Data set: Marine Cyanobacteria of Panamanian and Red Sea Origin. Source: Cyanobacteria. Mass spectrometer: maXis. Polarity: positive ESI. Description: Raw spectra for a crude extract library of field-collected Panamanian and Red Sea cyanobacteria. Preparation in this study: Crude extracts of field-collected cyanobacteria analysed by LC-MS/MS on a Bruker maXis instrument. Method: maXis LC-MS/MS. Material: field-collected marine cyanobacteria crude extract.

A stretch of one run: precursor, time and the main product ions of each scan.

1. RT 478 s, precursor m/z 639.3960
105.0696;0.04
179.0620;0.03
236.1438;0.03
258.0479;0.06
269.0491;0.03
293.2062;0.03
312.0919;0.06
313.1082;0.03
314.0739;0.03
325.3151;0.05
327.0829;0.05
329.1533;0.03
331.2243;1.00
332.2256;0.30
333.1640;0.04
333.2255;0.06
334.2239;0.03
375.2440;0.05
441.2527;0.06
451.3193;0.06
488.2769;0.05
490.2006;0.03
535.1827;0.04
622.7043;0.05
636.1506;0.03
637.1729;0.13
639.4052;0.36

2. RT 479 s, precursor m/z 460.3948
93.0661;0.48
111.0435;0.31
121.0668;0.71
127.0432;0.40
142.0625;0.46
144.1379;0.42
156.0718;0.33
171.0660;0.47
186.0895;0.33
199.0932;0.35
215.0860;0.57
247.2026;0.70
305.0856;0.41
315.1829;1.00
316.1807;0.70
337.1622;0.80
341.0895;0.33
350.7452;0.42
353.1995;0.33
379.1594;0.46
397.2965;0.38
441.3209;0.65
442.3263;0.44
445.3599;0.57
457.3439;0.32
458.3441;0.46

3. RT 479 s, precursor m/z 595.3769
157.1016;0.08
195.1030;0.08
228.1473;0.08
294.1791;0.08
311.0996;0.08
331.2265;0.05
349.2181;0.08
367.1844;0.14
469.2316;0.06
529.2562;0.08
548.1769;0.08
591.3166;0.11
593.3546;0.06
593.4108;0.05
595.3801;1.00

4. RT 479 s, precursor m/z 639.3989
251.1346;0.08
311.0879;0.07
327.0861;0.12
331.2234;1.00
332.2257;0.15
333.2295;0.11
375.2461;0.11
403.3742;0.08
420.1562;0.09
619.4252;0.07
637.1660;0.14
637.2831;0.06
637.4523;0.05
639.4043;0.45

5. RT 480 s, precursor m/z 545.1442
110.1121;0.08
121.0676;0.08
133.0887;0.11
181.0908;0.08
247.1978;0.08
375.2444;0.10
401.6902;0.07
403.2282;0.14
412.0522;0.08
449.7187;0.08
470.1334;0.10
488.1457;0.20
489.1567;0.13
490.1559;0.24
491.1632;0.12
499.1280;0.12
500.1561;0.11
513.1245;0.09
516.1389;0.15
517.1555;0.21
518.1538;0.14
525.3149;0.08
527.1280;0.08
528.1539;0.10
530.1627;0.14
537.2908;0.08
543.1126;0.10
545.1464;1.00

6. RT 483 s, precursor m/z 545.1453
177.1099;0.09
248.2171;0.09
368.1424;0.06
396.1345;0.13
422.1013;0.11
433.1497;0.06
440.1171;0.12
460.1442;0.07
488.1521;0.16
489.1594;0.19
490.1657;0.09
499.1403;0.13
500.1396;0.05
515.1494;0.10
516.1600;0.08
516.2732;0.06
517.1542;0.18
518.1576;0.22
527.2275;0.08
528.1486;0.08
529.3664;0.21
530.3688;0.06
542.3758;0.07
543.2913;0.10
545.1495;1.00

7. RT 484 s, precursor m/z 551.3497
236.1442;0.09
253.1546;0.09
301.1322;0.06
303.1397;0.10
341.2239;0.09
413.2528;0.08
416.0350;0.09
419.2785;0.09
468.2490;0.11
548.3824;0.05
549.3495;0.06
551.3557;1.00

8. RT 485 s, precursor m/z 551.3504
186.0818;0.05
293.1794;0.07
329.1681;0.07
367.0667;0.07
367.3239;0.05
547.3285;0.05
551.3547;1.00

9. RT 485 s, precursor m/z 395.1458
121.0636;0.06
133.0872;0.08
134.0950;0.08
134.9786;0.08
149.0242;0.07
165.0906;0.11
179.1824;0.08
215.0979;0.08
269.0507;0.11
271.1560;0.18
285.0393;0.89
286.0459;0.12
293.1709;0.09
297.0339;0.05
324.0621;0.11
325.0701;0.06
339.0869;0.72
340.0833;0.20
341.1025;0.78
342.1063;0.27
357.1637;0.09
377.3166;0.07
393.2256;0.12
395.1483;1.00

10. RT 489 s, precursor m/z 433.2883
145.0231;0.08
163.0338;0.11
164.1124;0.08
174.1205;0.08
184.1225;0.08
257.0807;0.08
289.0703;0.07
293.1355;0.06
293.1842;0.10
307.0248;0.06
331.2307;0.06
332.2329;0.07
333.2437;0.08
383.2720;0.08
414.3449;0.10
433.2916;1.00

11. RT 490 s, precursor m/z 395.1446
121.0661;0.04
165.0202;0.04
183.0251;0.04
201.0517;0.03
219.0614;0.06
226.0557;0.03
273.0751;0.03
285.0416;0.03
323.0877;0.04
324.0604;0.15
325.0654;0.03
327.0797;0.04
335.0434;0.04
339.0864;0.71
340.0894;0.18
341.0937;0.08
360.0951;0.04
363.0860;0.05
375.1241;0.04
377.1009;0.03
391.1189;0.03
393.1324;1.00
393.2205;0.03
395.1486;0.89

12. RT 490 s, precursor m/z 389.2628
253.1166;0.13
280.1802;0.13
355.1923;0.14
360.0879;0.10
363.0888;0.20
375.1200;0.19
377.1050;0.11
378.1035;0.17
387.2495;0.24
387.2802;0.09
389.2644;1.00

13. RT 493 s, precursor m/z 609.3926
325.1790;0.08
393.1807;0.07
517.2278;0.06
534.1389;0.10
539.2690;0.06
567.2673;0.09
568.2695;0.06
607.2053;0.12
607.4290;0.06
609.3974;1.00

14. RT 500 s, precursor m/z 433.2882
133.0973;0.03
142.9999;0.04
159.1139;0.04
171.0665;0.06
177.0538;0.05
293.1369;0.15
364.0400;0.05
389.1963;0.03
393.1288;0.04
394.1373;0.05
431.1436;0.07
431.2102;0.03
431.2480;0.06
433.2924;1.00

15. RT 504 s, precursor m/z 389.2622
145.0684;0.05
149.0641;0.06
173.0599;0.05
173.0960;0.04
194.1184;0.04
201.0563;0.05
219.0623;0.10
233.1009;0.04
279.1324;0.04
311.0931;0.09
317.1487;0.04
327.0876;0.05
333.1154;0.04
335.0564;0.06
339.0858;0.08
343.0932;0.05
349.0701;0.08
359.0861;0.06
360.0958;0.04
361.1068;0.08
363.0851;0.13
365.1005;0.07
365.1349;0.05
375.1176;0.24
377.1003;0.12
378.1093;0.07
387.2840;0.04
389.2652;1.00

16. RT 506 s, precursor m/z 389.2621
107.0842;0.07
133.0663;0.04
143.0465;0.05
143.0845;0.05
149.0234;0.06
149.0578;0.07
157.0658;0.05
165.0537;0.05
173.0595;0.08
191.0727;0.04
201.0524;0.04
219.0642;0.04
249.1058;0.07
294.1498;0.04
336.1542;0.05
339.0855;0.04
363.0874;0.09
369.3066;0.05
375.1219;0.09
378.1096;0.04
387.2336;0.04
389.2661;1.00

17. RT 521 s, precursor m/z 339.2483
105.0746;0.07
107.0882;0.08
109.0999;0.12
125.0954;0.05
147.1153;0.06
163.1479;0.10
167.1400;0.07
173.1196;0.07
189.1350;0.07
193.1190;0.10
197.1502;0.10
201.0678;0.08
275.1988;0.09
277.1756;0.06
293.2107;1.00
294.2127;0.23
295.2184;0.08
296.1813;0.07
321.3023;0.05
322.2441;0.07
337.1648;0.08
337.2690;0.11
337.3388;0.11

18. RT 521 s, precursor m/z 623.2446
109.1001;0.16
236.1419;0.13
311.0905;0.17
344.2350;0.12
390.2513;0.13
409.3316;0.12
427.3492;0.12
455.3625;0.13
458.4233;0.13
464.2069;0.12
471.2166;0.15
472.3597;0.15
490.1886;0.13
491.2078;0.12
499.2146;0.22
500.1826;0.13
501.2301;0.13
528.2155;0.12
529.2149;0.20
545.2145;1.00
546.2186;0.28
547.2295;0.16
564.2252;0.15
573.2131;0.49
574.2174;0.12
605.2417;0.20
606.2426;0.16
623.2486;0.87

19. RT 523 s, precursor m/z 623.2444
236.1497;0.07
471.2080;0.06
472.3712;0.08
489.1796;0.05
490.1650;0.06
490.2289;0.05
499.2130;0.12
501.2230;0.14
517.2209;0.18
518.2258;0.09
527.2052;0.11
529.2219;0.13
530.2257;0.06
535.2350;0.08
536.2397;0.08
545.2175;0.33
546.2249;0.11
547.2290;0.05
555.2115;0.05
564.2329;0.06
565.2328;0.08
573.2073;0.13
574.2172;0.05
575.1921;0.05
594.2509;0.06
605.2391;0.19
606.2406;0.16
623.2470;1.00

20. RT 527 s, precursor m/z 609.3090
130.0926;0.07
140.8405;0.08
189.1351;0.08
223.1048;0.07
251.1222;0.09
271.1064;0.10
284.1247;0.18
295.1027;0.32
296.1088;0.09
365.1926;0.14
381.1746;0.22
382.1773;0.09
395.1602;0.08
423.1909;0.16
460.3569;0.09
466.2602;0.11
474.2019;0.09
509.2649;0.12
512.2551;0.22
515.2427;0.08
523.2349;0.15
534.1508;0.09
541.4368;0.08
548.2237;0.07
565.1348;0.08
582.3317;0.08
607.2603;0.07
609.3134;1.00

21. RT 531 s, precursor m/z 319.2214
109.0607;0.09
149.0925;0.11
159.1201;0.06
177.1303;0.08
201.1271;0.09
209.1505;0.07
219.1755;0.15
257.1935;0.08
260.1637;0.09
275.1967;0.15
312.0511;0.09
317.1755;0.39
319.2231;1.00

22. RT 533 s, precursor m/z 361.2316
108.0862;0.04
183.1120;0.05
302.2055;0.03
317.1748;0.07
335.1895;0.04
336.2256;0.06
339.0964;0.08
361.2344;1.00

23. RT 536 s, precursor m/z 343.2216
107.0855;0.04
117.0664;0.04
119.0849;0.07
121.1011;0.14
133.1006;0.05
135.0919;0.05
136.1237;0.05
149.1298;0.09
165.1254;0.03
166.1314;0.05
173.0333;0.04
175.0388;0.04
177.1244;0.07
195.1359;0.06
196.1366;0.04
259.2046;0.06
277.2144;0.62
278.2195;0.12
295.2256;0.06
295.2996;0.04
305.2397;0.05
323.2620;0.09
324.2609;0.06
341.1535;0.04
341.1695;0.05
341.2014;0.04
341.2589;0.04
343.2251;1.00

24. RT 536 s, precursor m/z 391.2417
104.0559;0.07
119.0846;0.11
129.0709;0.05
135.1163;0.07
137.0584;0.07
148.1144;0.07
149.0221;0.06
157.1016;0.08
191.0631;0.07
204.1909;0.07
209.1421;0.11
250.1700;0.08
377.3122;0.08
388.2437;0.05
389.2494;0.09
391.2440;1.00

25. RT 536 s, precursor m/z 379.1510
109.1004;0.11
128.0640;0.06
148.0855;0.09
191.0658;0.06
195.1368;0.08
221.0987;0.06
249.0813;0.08
263.0690;0.05
269.0419;0.67
270.0520;0.19
277.0853;0.16
281.0798;0.09
295.0618;0.06
295.0910;0.06
305.0814;0.54
306.0838;0.10
317.1758;0.11
323.0945;0.58
324.0921;0.27
325.1052;0.08
377.1838;0.15
377.2363;0.11
377.3103;0.07
379.1536;1.00

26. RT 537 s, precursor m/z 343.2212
95.0841;0.05
97.9878;0.03
119.0812;0.07
121.0999;0.05
131.0828;0.05
133.1026;0.06
135.1127;0.05
137.1301;0.06
147.1166;0.03
149.0944;0.03
149.1288;0.05
159.1176;0.03
165.1286;0.05
195.1347;0.03
231.2090;0.07
234.0465;0.03
241.1965;0.05
259.2090;0.04
277.2171;0.56
278.2206;0.18
279.2241;0.03
295.2588;0.04
305.2448;0.03
323.2596;0.11
324.2566;0.03
341.1757;0.04
341.2606;0.04
343.2241;1.00

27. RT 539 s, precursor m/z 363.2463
153.0690;0.07
157.1013;0.07
203.1404;0.06
225.1270;0.08
251.0458;0.32
252.0563;0.08
317.1750;0.28
318.1779;0.07
325.2059;0.06
335.1900;0.08
336.1938;0.08
341.1325;0.08
347.2539;0.07
360.3665;0.05
361.2327;0.25
361.2749;0.05
363.2509;1.00

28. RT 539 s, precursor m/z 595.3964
145.0998;0.05
207.1345;0.07
279.2415;0.06
280.0607;0.07
284.1340;0.05
293.1677;0.10
301.2084;0.05
317.1773;1.00
318.1802;0.26
321.2513;0.05
335.1880;0.41
336.1885;0.07
339.1855;0.09
353.2239;0.07
434.2149;0.05
479.2214;0.06
535.2333;0.13
536.2404;0.08
593.2461;0.06
593.3088;0.04
593.3834;0.09
593.8068;0.07

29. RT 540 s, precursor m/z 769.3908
223.0943;0.13
241.1056;0.22
251.1233;0.08
317.1747;0.05
323.1450;0.30
324.1502;0.05
341.1534;0.09
342.1628;0.04
351.1793;0.14
352.1803;0.07
363.1224;0.04
389.1442;0.03
407.1866;0.03
423.2019;0.13
424.2030;0.05
427.3190;0.03
441.2117;0.27
442.2095;0.07
451.2309;0.10
452.2270;0.04
541.2593;0.05
551.2803;0.10
552.2833;0.04
641.3256;0.04
651.3315;0.06
766.5433;0.03
767.6002;0.04
769.3986;1.00

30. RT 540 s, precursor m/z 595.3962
168.1016;0.06
172.0432;0.10
221.0512;0.09
233.1522;0.05
265.1634;0.09
312.7300;0.09
317.1403;0.07
317.1777;1.00
318.1799;0.11
335.1889;0.62
336.1908;0.10
343.1138;0.07
479.1946;0.06
486.1962;0.09
518.1795;0.06
534.2194;0.08
535.2079;0.07
536.2279;0.07
551.2673;0.06
568.3035;0.08
580.2084;0.09
593.3857;0.09
